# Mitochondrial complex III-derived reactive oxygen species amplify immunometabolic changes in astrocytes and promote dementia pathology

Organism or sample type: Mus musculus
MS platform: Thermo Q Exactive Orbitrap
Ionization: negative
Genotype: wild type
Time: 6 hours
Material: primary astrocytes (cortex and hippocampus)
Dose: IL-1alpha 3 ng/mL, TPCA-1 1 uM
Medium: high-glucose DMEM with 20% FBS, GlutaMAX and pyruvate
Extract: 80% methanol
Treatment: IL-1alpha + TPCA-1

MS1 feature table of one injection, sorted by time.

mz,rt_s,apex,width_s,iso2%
332.948,892,9.1e4,23,-
190.949,892,7.9e4,14,-
191.002,892,5.2e4,26,-
229.020,892,3.3e4,18,-
191.027,893,3.0e5,13,-
85.029,893,2.9e5,19,-
254.999,893,3.2e4,18,-
217.003,895,6.6e4,40,-
430.924,895,6.0e4,22,-
458.948,895,5.9e4,28,-
227.015,895,4.5e4,262,-
165.067,895,4.1e4,155,-
332.960,895,3.5e4,26,-
191.012,897,3.0e5,19,-
334.879,897,6.4e4,60,-
268.997,899,8.8e4,18,-
456.832,899,4.2e4,35,-
276.937,900,1.4e5,62,16
360.970,900,6.1e4,34,-
418.877,900,3.6e4,48,-
434.851,901,8.4e4,80,-
225.999,902,4.9e4,17,-
454.838,902,3.3e4,69,-
292.923,904,1.4e5,73,-
368.999,904,7.0e4,26,-
356.861,904,5.3e4,72,-
314.905,905,2.8e5,85,-
298.931,905,1.2e5,52,-
205.035,905,8.0e4,14,-
434.864,905,6.2e4,34,-
380.922,905,3.5e4,44,-
396.853,905,3.4e4,78,-
304.060,905,3.2e4,18,-
336.887,906,1.4e5,78,-
412.882,906,9.8e4,39,-
175.025,906,9.3e4,13,-
358.940,906,3.9e4,49,-
456.847,906,3.2e4,78,-
121.040,906,3.2e4,47,-
412.869,908,1.1e5,65,-
338.048,908,4.2e4,30,-
410.880,909,6.8e4,81,-
396.895,909,5.4e4,49,-
238.910,909,3.7e4,45,-
230.151,909,3.4e4,22,-
298.919,910,7.4e4,57,-
320.984,910,4.1e4,44,-
422.087,911,4.3e5,14,-
191.034,911,3.8e4,10,-
432.970,913,8.7e4,16,-
244.997,913,8.6e4,14,-
176.944,913,3.7e4,44,-
304.187,914,6.2e4,21,-
215.981,915,4.4e4,17,-
260.963,917,1.2e5,51,-
276.895,917,5.3e4,78,-
280.909,917,4.1e4,49,-
370.020,918,8.5e4,17,-
342.966,918,4.8e4,54,-
380.935,918,3.5e4,27,-
264.952,919,1.3e5,72,-
236.902,919,6.5e4,42,-
200.943,919,4.3e4,85,-
464.097,921,1.1e5,14,-
97.029,921,3.5e4,207,-
761.887,921,3.3e4,17,-
191.016,923,2.4e5,31,-
272.471,923,1.3e5,18,-
302.481,923,8.2e4,17,-
739.906,923,5.6e4,17,-
197.895,923,4.7e4,26,-
320.461,925,1.1e5,16,-
274.872,925,1.1e5,25,-
154.965,925,8.7e4,21,-
603.973,926,3.6e5,17,18
641.927,926,1.4e5,18,21
314.880,926,1.1e5,23,-
663.910,926,8.4e4,18,-
175.946,926,5.5e4,38,-
625.956,926,5.3e4,18,-
386.033,926,3.6e4,17,-
442.017,927,1.2e5,18,-
543.965,927,4.9e4,21,-
312.891,928,8.5e4,32,-
330.901,928,7.5e4,30,-
234.913,930,1.7e5,38,-
323.146,931,1.5e5,23,-
262.039,931,6.9e4,16,-
252.924,932,3.1e5,38,-
253.924,932,3.4e4,36,-
421.123,934,4.3e4,22,-
234.872,939,7.8e4,18,-
236.870,939,5.6e4,18,-
159.894,939,3.8e4,15,-
237.871,940,8.9e4,18,-
162.893,940,6.3e4,15,-
145.091,940,5.9e4,14,-
239.871,940,5.3e4,18,-
160.892,940,3.9e4,15,-
232.902,940,3.8e4,90,-
238.870,941,9.6e4,19,-
460.998,941,3.9e4,27,-
156.895,941,3.3e4,15,-
240.871,943,1.2e5,20,-
289.010,944,2.8e5,16,-
698.986,944,7.7e4,15,-
369.113,944,5.8e4,29,-
242.873,944,5.0e4,20,-
288.112,944,3.9e4,27,-
135.031,944,3.6e4,14,-
237.124,945,1.2e5,151,-
407.068,945,3.7e4,33,-
281.031,945,3.4e4,23,-
243.075,946,1.6e5,27,-
385.015,946,1.1e5,28,-
185.090,946,7.5e4,19,-
373.194,946,6.6e4,18,-
137.987,946,4.1e4,71,-
239.140,946,4.0e4,179,-
433.144,946,3.8e4,18,-
622.991,946,3.8e4,15,-
165.030,946,3.4e4,251,-
402.995,948,1.6e5,16,-
601.010,948,1.5e5,15,-
175.025,948,9.8e4,19,-
363.021,948,9.6e4,27,-
154.062,948,8.6e4,69,-
289.511,948,5.7e4,15,-
720.963,948,4.1e4,14,-
493.153,948,3.2e4,18,-
287.110,949,2.5e5,28,-
325.065,949,1.5e5,30,-
313.185,949,1.1e5,23,-
146.095,949,1.1e5,19,-
145.092,949,7.9e4,19,-
411.150,949,6.0e4,19,-
145.103,949,5.4e4,24,-
289.107,949,3.6e4,27,-
319.063,950,2.5e5,27,-
227.101,950,2.1e5,28,-
126.056,950,6.6e4,47,-
241.086,950,6.5e4,33,-
162.041,950,3.6e4,76,-
204.033,951,2.1e5,21,-
347.060,951,9.7e4,28,-
203.056,951,7.0e4,33,-
307.080,951,5.8e4,93,-
170.046,951,5.7e4,303,-
482.980,951,4.6e4,29,-
209.934,951,4.3e4,69,-
156.005,951,3.9e4,254,-
115.921,951,3.2e4,20,-
248.023,953,3.4e5,23,-
135.031,953,3.8e4,14,-
154.928,958,5.2e4,94,-
233.030,959,1.7e5,15,-
145.014,960,9.9e4,23,-
132.030,962,7.4e4,104,-
156.998,963,5.2e4,286,-
135.031,963,4.3e4,6,-
173.096,968,4.3e4,13,-
135.031,969,3.7e4,5,-
145.062,970,6.6e4,84,-
173.096,972,6.5e4,10,-
467.034,972,4.7e4,34,-
391.040,974,1.6e5,30,-
154.947,974,5.9e4,57,-
156.078,975,1.0e5,23,-
174.954,975,5.0e4,55,-
489.157,975,4.3e4,21,-
232.924,975,4.1e4,65,-
489.018,975,3.9e4,32,-
293.063,977,4.0e5,30,-
347.216,977,2.3e5,18,-
369.197,977,2.0e5,19,-
232.979,977,1.1e5,65,-
209.081,977,9.1e4,25,-
543.169,977,7.7e4,19,-
258.082,977,3.8e4,25,-
383.192,977,3.7e4,18,-
510.999,977,3.3e4,34,-
445.192,978,1.6e5,19,-
174.102,978,1.4e5,24,-
467.175,978,8.6e4,18,-
369.058,978,8.6e4,30,-
521.327,978,6.7e4,13,-
619.304,978,6.2e4,14,-
565.153,978,5.4e4,21,-
489.001,978,4.5e4,34,-
451.201,978,4.3e4,16,-
485.026,978,3.5e4,27,-
429.206,978,3.3e4,19,-
375.066,979,9.7e4,33,-
173.957,979,7.1e4,61,-
235.953,982,2.1e5,62,-
337.110,982,8.9e4,33,-
397.119,982,6.5e4,32,-
231.063,982,5.6e4,29,-
435.074,982,4.0e4,27,-
315.116,983,1.4e5,28,-
